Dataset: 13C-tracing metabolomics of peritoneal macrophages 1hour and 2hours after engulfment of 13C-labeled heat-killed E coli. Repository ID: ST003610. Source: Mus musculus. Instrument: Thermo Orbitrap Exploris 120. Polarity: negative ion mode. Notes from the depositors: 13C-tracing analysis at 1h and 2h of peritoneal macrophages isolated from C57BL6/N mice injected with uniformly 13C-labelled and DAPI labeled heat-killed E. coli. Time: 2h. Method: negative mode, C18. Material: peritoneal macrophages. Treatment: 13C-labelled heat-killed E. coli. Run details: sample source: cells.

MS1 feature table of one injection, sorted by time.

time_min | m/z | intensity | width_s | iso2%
2.11 | 734.498 | 1.7e5 | 8 | -
2.11 | 501.220 | 1.5e5 | 5 | -
2.12 | 366.168 | 5.7e5 | 14 | -
2.12 | 783.901 | 2.0e5 | 5 | -
2.12 | 341.091 | 1.6e5 | 13 | -
2.12 | 185.155 | 1.5e5 | 9 | -
2.12 | 389.236 | 1.1e5 | 3 | -
2.12 | 779.517 | 7.6e4 | 2 | -
2.12 | 311.223 | 5.9e5 | 5 | -
2.12 | 357.247 | 3.2e5 | 13 | -
2.12 | 430.182 | 2.6e5 | 12 | -
2.12 | 429.333 | 2.5e5 | 3 | -
2.12 | 253.181 | 2.2e5 | 4 | -
2.12 | 277.181 | 2.1e5 | 1 | -
2.12 | 812.970 | 2.0e5 | 3 | -
2.12 | 309.207 | 1.9e5 | 8 | -
2.12 | 598.370 | 1.6e5 | 5 | -
2.12 | 185.028 | 1.2e5 | 2 | -
2.12 | 351.254 | 1.1e5 | 2 | -
2.13 | 257.212 | 5.6e5 | 2 | -
2.13 | 524.278 | 2.7e5 | 2 | -
2.13 | 194.082 | 2.2e5 | 1 | -
2.13 | 327.218 | 2.0e5 | 3 | -
2.13 | 427.270 | 1.8e5 | 8 | -
2.13 | 561.438 | 1.7e5 | 6 | -
2.13 | 830.592 | 1.1e5 | 1 | -
2.13 | 87.801 | 9.1e4 | 4 | -
2.13 | 389.283 | 1.9e5 | 5 | -
2.13 | 345.168 | 1.5e5 | 6 | -
2.13 | 299.045 | 8.5e4 | 2 | -
2.14 | 375.277 | 5.0e5 | 2 | -
2.14 | 284.268 | 2.6e5 | 18 | -
2.14 | 804.576 | 2.3e5 | 15 | -
2.14 | 399.275 | 2.3e5 | 2 | -
2.14 | 415.270 | 1.6e5 | 6 | -
2.14 | 842.980 | 1.5e5 | 2 | -
2.14 | 826.560 | 1.4e5 | 2 | -
2.14 | 289.166 | 9.0e4 | 2 | -
2.14 | 355.249 | 3.1e5 | 5 | -
2.14 | 395.239 | 1.8e5 | 6 | -
2.14 | 467.303 | 1.6e5 | 3 | -
2.14 | 519.404 | 1.4e5 | 3 | -
2.14 | 847.625 | 1.3e5 | 4 | -
2.14 | 327.254 | 1.3e5 | 4 | -
2.14 | 199.170 | 1.3e5 | 2 | -
2.14 | 790.555 | 1.1e5 | 2 | -
2.14 | 401.291 | 1.1e5 | 2 | -
2.14 | 389.288 | 4.8e5 | 5 | -
2.14 | 417.268 | 4.5e5 | 12 | -
2.14 | 253.145 | 3.1e5 | 2 | -
2.14 | 443.302 | 2.0e5 | 3 | -
2.14 | 435.278 | 1.7e5 | 6 | -
2.14 | 385.154 | 1.7e5 | 3 | -
2.14 | 804.613 | 1.4e5 | 2 | -
2.14 | 439.183 | 1.2e5 | 7 | -
2.14 | 91.305 | 1.0e5 | 3 | -
2.14 | 355.107 | 1.0e5 | 2 | -
2.14 | 480.118 | 9.4e4 | 2 | -
2.15 | 372.294 | 3.0e5 | 1 | -
2.15 | 826.597 | 2.2e5 | 11 | -
2.15 | 784.512 | 2.0e5 | 2 | -
2.15 | 481.115 | 1.8e5 | 6 | -
2.15 | 773.533 | 1.7e5 | 8 | -
2.15 | 270.216 | 1.5e5 | 2 | -
2.15 | 363.274 | 1.4e5 | 3 | -
2.15 | 426.877 | 4.9e5 | 2 | -
2.15 | 389.335 | 3.5e5 | 5 | -
2.15 | 731.568 | 2.8e5 | 2 | -
2.15 | 782.498 | 2.4e5 | 8 | -
2.15 | 316.908 | 2.0e5 | 1 | -
2.15 | 795.573 | 1.8e5 | 6 | -
2.15 | 623.347 | 1.6e5 | 1 | -
2.15 | 321.207 | 1.6e5 | 2 | -
2.15 | 343.249 | 1.5e5 | 2 | -
2.16 | 412.172 | 6.0e5 | 4 | -
2.16 | 83.050 | 4.5e5 | 2 | -
2.16 | 474.879 | 3.1e5 | 1 | -
2.16 | 127.040 | 3.0e5 | 2 | -
2.16 | 665.448 | 2.8e5 | 2 | -
2.16 | 318.905 | 2.8e5 | 2 | -
2.16 | 476.876 | 2.7e5 | 1 | -
2.16 | 432.868 | 2.7e5 | 2 | -
2.16 | 183.139 | 2.5e5 | 2 | -
2.16 | 466.848 | 1.9e5 | 2 | -
2.16 | 490.892 | 1.5e5 | 1 | -
2.16 | 219.088 | 1.5e5 | 2 | -
2.16 | 762.529 | 1.3e5 | 5 | -
2.16 | 121.016 | 1.1e5 | 2 | -
2.16 | 430.871 | 6.3e5 | 2 | -
2.16 | 243.197 | 6.0e5 | 2 | -
2.16 | 225.150 | 4.2e5 | 3 | -
2.16 | 194.176 | 2.0e5 | 1 | -
2.16 | 488.895 | 2.0e5 | 2 | -
2.16 | 406.307 | 1.8e5 | 6 | -
2.16 | 241.217 | 1.8e5 | 9 | -
2.16 | 404.328 | 1.6e5 | 7 | -
2.16 | 326.188 | 1.2e5 | 3 | -
2.17 | 369.301 | 5.7e5 | 1 | -
2.17 | 343.267 | 3.1e5 | 15 | -
2.17 | 241.074 | 1.8e5 | 3 | -
2.17 | 160.038 | 1.3e5 | 5 | -
2.17 | 297.047 | 3.6e5 | 1 | -
2.17 | 93.824 | 2.7e5 | 2 | -
2.17 | 439.256 | 2.5e5 | 10 | -
2.17 | 295.086 | 1.9e5 | 3 | -
2.17 | 453.286 | 1.9e5 | 3 | -
2.17 | 585.360 | 1.7e5 | 3 | -
2.17 | 439.270 | 1.5e5 | 3 | -
2.17 | 228.990 | 1.4e5 | 2 | -
2.17 | 468.234 | 1.3e5 | 9 | -
2.18 | 353.270 | 5.7e5 | 3 | -
2.18 | 314.078 | 5.0e5 | 2 | -
2.18 | 91.022 | 4.1e5 | 2 | -
2.18 | 817.580 | 3.2e5 | 15 | -
2.18 | 365.258 | 2.0e5 | 2 | -
2.18 | 479.322 | 1.4e5 | 1 | -
2.18 | 700.530 | 1.1e5 | 2 | -
2.18 | 597.368 | 4.4e5 | 14 | -
2.18 | 602.346 | 3.7e5 | 2 | -
2.18 | 357.265 | 2.8e5 | 5 | -
2.18 | 537.310 | 2.1e5 | 2 | -
2.18 | 501.220 | 1.6e5 | 4 | -
2.18 | 293.176 | 1.6e5 | 5 | -
2.18 | 439.306 | 1.4e5 | 4 | -
2.19 | 353.207 | 6.5e5 | 11 | -
2.19 | 645.532 | 4.8e5 | 2 | -
2.19 | 313.181 | 3.1e5 | 2 | -
2.19 | 579.412 | 2.3e5 | 1 | -
2.19 | 612.331 | 1.9e5 | 2 | -
2.19 | 297.244 | 1.4e5 | 1 | -
2.19 | 611.037 | 2.5e5 | 2 | -
2.19 | 470.286 | 2.0e5 | 5 | -
2.19 | 367.161 | 6.0e5 | 14 | -
2.19 | 367.272 | 4.1e5 | 1 | -
2.19 | 344.174 | 3.2e5 | 4 | -
2.19 | 93.824 | 2.7e5 | 2 | -
2.19 | 407.282 | 2.5e5 | 6 | -
2.19 | 125.900 | 1.6e5 | 9 | -
2.19 | 776.560 | 1.6e5 | 3 | -
2.19 | 441.163 | 1.5e5 | 2 | -
2.19 | 267.197 | 1.5e5 | 6 | -
2.19 | 413.175 | 1.4e5 | 8 | -
2.19 | 363.275 | 1.4e5 | 1 | -
2.19 | 87.801 | 1.0e5 | 4 | -
2.20 | 547.422 | 4.8e5 | 9 | -
2.20 | 481.302 | 4.0e5 | 7 | -
2.20 | 734.534 | 2.7e5 | 5 | -
2.20 | 746.513 | 2.4e5 | 12 | -
2.20 | 503.163 | 2.2e5 | 5 | -
2.20 | 89.024 | 1.8e5 | 4 | -
2.20 | 413.231 | 1.7e5 | 4 | -
2.20 | 384.176 | 1.7e5 | 11 | -
2.20 | 361.242 | 1.6e5 | 3 | -
2.20 | 387.294 | 3.2e5 | 8 | -
2.20 | 528.273 | 2.7e5 | 2 | -
2.20 | 331.284 | 2.6e5 | 7 | -
2.20 | 802.559 | 2.5e5 | 15 | -
2.20 | 758.579 | 2.3e5 | 10 | -
2.20 | 815.487 | 2.3e5 | 2 | -
2.20 | 461.349 | 2.3e5 | 12 | -
2.20 | 590.446 | 2.1e5 | 2 | -
2.20 | 299.044 | 1.7e5 | 2 | -
2.20 | 578.346 | 1.5e5 | 2 | -
2.20 | 540.329 | 1.4e5 | 2 | -
2.20 | 373.278 | 1.4e5 | 2 | -
2.21 | 403.325 | 6.5e5 | 14 | -
2.21 | 653.358 | 6.1e5 | 5 | -
2.21 | 337.239 | 5.3e5 | 4 | -
2.21 | 677.449 | 3.4e5 | 10 | -
2.21 | 485.349 | 2.9e5 | 3 | -
2.21 | 365.234 | 2.9e5 | 2 | -
2.21 | 844.607 | 2.4e5 | 10 | -
2.21 | 846.622 | 2.4e5 | 5 | -
2.21 | 372.294 | 2.3e5 | 8 | -
2.21 | 371.280 | 2.3e5 | 7 | -
2.21 | 513.238 | 2.2e5 | 4 | -
2.21 | 735.538 | 2.1e5 | 4 | -
2.21 | 598.370 | 2.1e5 | 3 | -
2.21 | 455.302 | 2.0e5 | 7 | -
2.21 | 239.165 | 1.8e5 | 2 | -
2.21 | 395.280 | 1.7e5 | 2 | -
2.21 | 840.531 | 1.6e5 | 3 | -
2.21 | 385.154 | 1.5e5 | 4 | -
2.21 | 854.591 | 1.4e5 | 3 | -
2.21 | 289.166 | 1.3e5 | 3 | -
2.21 | 736.531 | 1.3e5 | 3 | -
2.21 | 549.383 | 1.1e5 | 4 | -
2.21 | 381.195 | 5.9e5 | 5 | -
2.21 | 383.280 | 5.1e5 | 3 | -
2.21 | 779.590 | 5.0e5 | 5 | -
2.21 | 483.342 | 4.8e5 | 2 | -
2.21 | 819.595 | 3.0e5 | 11 | -
2.21 | 129.056 | 2.3e5 | 2 | -
2.22 | 484.346 | 4.0e5 | 2 | -
2.22 | 96.168 | 2.6e5 | 1 | -
2.22 | 392.292 | 2.3e5 | 15 | -
2.22 | 805.579 | 1.9e5 | 3 | -
2.22 | 293.213 | 1.7e5 | 3 | -
2.22 | 618.485 | 4.6e5 | 5 | -
2.22 | 308.198 | 4.1e5 | 9 | -
